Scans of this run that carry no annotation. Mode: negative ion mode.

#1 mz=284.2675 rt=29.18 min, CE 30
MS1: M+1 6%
105.9560:9 | 118.1173:9 | 120.1224:9 | 249.2418:9 | 284.2672:100

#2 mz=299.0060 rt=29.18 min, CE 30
59.0138:14 | 217.0030:100 | 260.8956:8

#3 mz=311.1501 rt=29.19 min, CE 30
87.9211:100 | 181.8547:99

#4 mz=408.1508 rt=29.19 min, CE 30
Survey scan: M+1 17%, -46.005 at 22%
59.5869:27 | 61.9884:100 | 67.8396:25 | 83.3857:25 | 96.0478:26 | 124.5742:28 | 162.4704:25 | 232.3553:25

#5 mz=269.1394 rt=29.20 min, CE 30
70.9554:100

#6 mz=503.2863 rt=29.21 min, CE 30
55.5374:34 | 57.2984:41 | 59.0139:100 | 100.9343:48 | 342.5756:45 | 354.5783:43 | 362.1154:45

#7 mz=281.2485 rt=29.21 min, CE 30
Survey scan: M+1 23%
281.1828:1 | 281.2486:100 | 281.3118:1 | 281.3304:1

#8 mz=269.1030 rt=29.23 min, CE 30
87.0091:100

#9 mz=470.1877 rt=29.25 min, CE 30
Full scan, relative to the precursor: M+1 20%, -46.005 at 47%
56.0854:20 | 60.7393:19 | 61.9883:100 | 68.7921:23 | 116.2455:18 | 135.3253:21 | 161.7336:21 | 241.6750:20 | 408.5514:21

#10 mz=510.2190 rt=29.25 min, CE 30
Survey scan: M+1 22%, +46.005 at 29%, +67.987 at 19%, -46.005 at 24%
61.9884:100 | 166.9018:26

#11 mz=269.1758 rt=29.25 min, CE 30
65.1524:62 | 269.1790:100

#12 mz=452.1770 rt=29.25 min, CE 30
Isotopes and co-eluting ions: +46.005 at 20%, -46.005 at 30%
61.9882:100 | 83.0568:18 | 112.1087:18 | 208.1036:19 | 410.7926:16

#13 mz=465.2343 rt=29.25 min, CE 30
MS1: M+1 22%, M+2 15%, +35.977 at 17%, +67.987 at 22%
61.9886:100 | 70.0394:38 | 145.8445:35 | 380.3720:48

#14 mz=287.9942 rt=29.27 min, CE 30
53.3583:10 | 59.0138:100 | 104.8245:10 | 197.1228:10

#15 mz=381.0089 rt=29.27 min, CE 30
61.9885:30 | 77.0126:16 | 148.0904:16 | 217.0027:100

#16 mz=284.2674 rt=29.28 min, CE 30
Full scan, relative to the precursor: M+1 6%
59.0141:11 | 123.8947:11 | 169.1874:10 | 284.2659:100

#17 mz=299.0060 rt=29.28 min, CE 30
59.0139:13 | 113.0612:12 | 143.0725:10 | 217.0030:100

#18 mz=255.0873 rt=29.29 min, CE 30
123.0832:100

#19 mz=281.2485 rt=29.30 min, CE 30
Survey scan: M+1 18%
281.1410:1 | 281.1648:1 | 281.1826:1 | 281.2487:100 | 281.3118:1 | 281.3303:1

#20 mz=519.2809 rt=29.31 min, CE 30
58.0864:42 | 59.0139:100 | 100.9336:37 | 109.9128:36 | 110.1209:42 | 156.8310:40 | 501.0391:39

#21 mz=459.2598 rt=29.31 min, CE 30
59.0141:100 | 64.2049:40 | 82.3813:44 | 82.7861:47 | 98.5176:38 | 103.4523:41 | 147.2105:50 | 295.9794:43 | 300.7054:49

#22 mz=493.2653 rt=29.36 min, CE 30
61.9882:100 | 192.0688:22

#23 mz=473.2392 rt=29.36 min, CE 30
59.0139:100 | 87.0090:40 | 116.0084:28 | 143.0726:32 | 211.9446:30 | 257.8357:35 | 282.3021:31

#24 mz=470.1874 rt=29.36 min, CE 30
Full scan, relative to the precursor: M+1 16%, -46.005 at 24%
61.9884:100 | 141.4664:23 | 153.4539:27

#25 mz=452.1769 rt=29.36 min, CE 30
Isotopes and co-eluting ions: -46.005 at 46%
61.9882:100 | 73.9571:20 | 122.9546:19 | 352.3836:21

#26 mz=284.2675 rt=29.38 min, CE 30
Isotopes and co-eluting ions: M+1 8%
59.0140:14 | 65.8967:9 | 261.7568:10 | 284.2676:100

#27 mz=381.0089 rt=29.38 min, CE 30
59.0138:19 | 61.9883:32 | 127.9262:16 | 210.9295:16 | 217.0031:100

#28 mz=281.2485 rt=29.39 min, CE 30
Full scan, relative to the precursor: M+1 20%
281.1411:1 | 281.1829:1 | 281.2487:100 | 281.3304:1

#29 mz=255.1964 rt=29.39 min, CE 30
173.0465:7 | 255.1970:100

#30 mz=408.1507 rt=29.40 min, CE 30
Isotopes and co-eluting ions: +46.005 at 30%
50.3613:26 | 61.9884:100 | 80.4646:23 | 158.5101:24 | 401.3033:25

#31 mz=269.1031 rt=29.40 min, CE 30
72.9932:100 | 143.0704:88

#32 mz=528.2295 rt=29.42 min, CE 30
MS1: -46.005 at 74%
58.1423:38 | 61.9883:100 | 64.9276:32 | 74.3771:34 | 81.8149:36 | 89.7614:33 | 341.1089:31

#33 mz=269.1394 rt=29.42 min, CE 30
187.0093:100

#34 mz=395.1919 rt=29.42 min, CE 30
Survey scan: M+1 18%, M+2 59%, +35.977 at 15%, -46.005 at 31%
50.9649:72 | 61.9885:100 | 146.1615:84 | 219.0934:86

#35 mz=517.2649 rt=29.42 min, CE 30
59.0137:100 | 61.9885:72 | 64.0712:55 | 87.0086:57 | 100.9340:64 | 158.8747:57 | 259.8870:53 | 410.4116:67

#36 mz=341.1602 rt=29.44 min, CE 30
59.0136:93 | 61.9850:100 | 80.0486:78 | 256.8660:80 | 341.1559:83

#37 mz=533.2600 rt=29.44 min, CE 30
58.7699:59 | 61.2346:78 | 61.9883:89 | 100.9336:100 | 131.9523:64

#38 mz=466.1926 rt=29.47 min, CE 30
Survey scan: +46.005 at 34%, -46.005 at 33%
61.9882:100 | 213.7523:18 | 224.2719:18 | 432.5091:25

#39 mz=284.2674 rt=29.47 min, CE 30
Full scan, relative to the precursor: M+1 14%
63.4359:8 | 86.7405:8 | 105.2316:8 | 184.9068:8 | 284.2679:100

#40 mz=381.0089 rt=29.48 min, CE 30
56.0807:21 | 61.9883:30 | 91.5130:21 | 217.0013:100

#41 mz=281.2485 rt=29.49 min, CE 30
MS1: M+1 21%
281.1409:1 | 281.1831:1 | 281.2485:100 | 281.3300:1

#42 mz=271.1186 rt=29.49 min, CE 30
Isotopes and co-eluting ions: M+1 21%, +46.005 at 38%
103.4659:24 | 183.1039:40 | 271.1205:100

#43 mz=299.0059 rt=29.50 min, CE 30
56.9031:7 | 59.0138:30 | 155.9887:8 | 174.9933:14 | 217.0026:100

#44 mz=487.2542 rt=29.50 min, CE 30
59.0137:77 | 61.9886:100 | 72.2876:57 | 87.0096:60 | 125.2551:51

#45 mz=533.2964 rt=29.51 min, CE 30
59.0136:67 | 61.9882:100 | 158.9752:37 | 291.0554:42 | 441.7430:42

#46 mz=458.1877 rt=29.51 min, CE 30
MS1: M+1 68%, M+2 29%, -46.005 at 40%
61.9883:100 | 63.9567:42 | 237.8259:33 | 286.9566:33

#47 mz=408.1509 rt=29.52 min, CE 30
51.3529:23 | 55.8477:20 | 61.9883:100 | 62.3156:26 | 69.8377:24 | 85.8895:18 | 87.9807:20 | 112.4370:21

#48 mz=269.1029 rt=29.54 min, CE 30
83.8896:100

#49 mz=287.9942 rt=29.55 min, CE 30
59.0138:100 | 64.0925:10 | 227.9724:18

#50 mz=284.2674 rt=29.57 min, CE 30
59.0137:14 | 70.9161:11 | 105.0362:14 | 188.1734:11 | 202.0265:16 | 207.8337:14 | 284.2686:100

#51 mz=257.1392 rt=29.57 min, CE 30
87.0087:50 | 257.1419:100

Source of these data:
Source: Caenorhabditis elegans
MS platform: Thermo Orbitrap ID-X Tribrid
Sample: material: whole worms (day 1 adults); genotype: osm-8(dr170) mutant; medium: NGM plates with OP50, 51 mM NaCl; method: negative mode lipidomics, C18; time: day 1 adult; sample source: C.Elegans tissue
Title: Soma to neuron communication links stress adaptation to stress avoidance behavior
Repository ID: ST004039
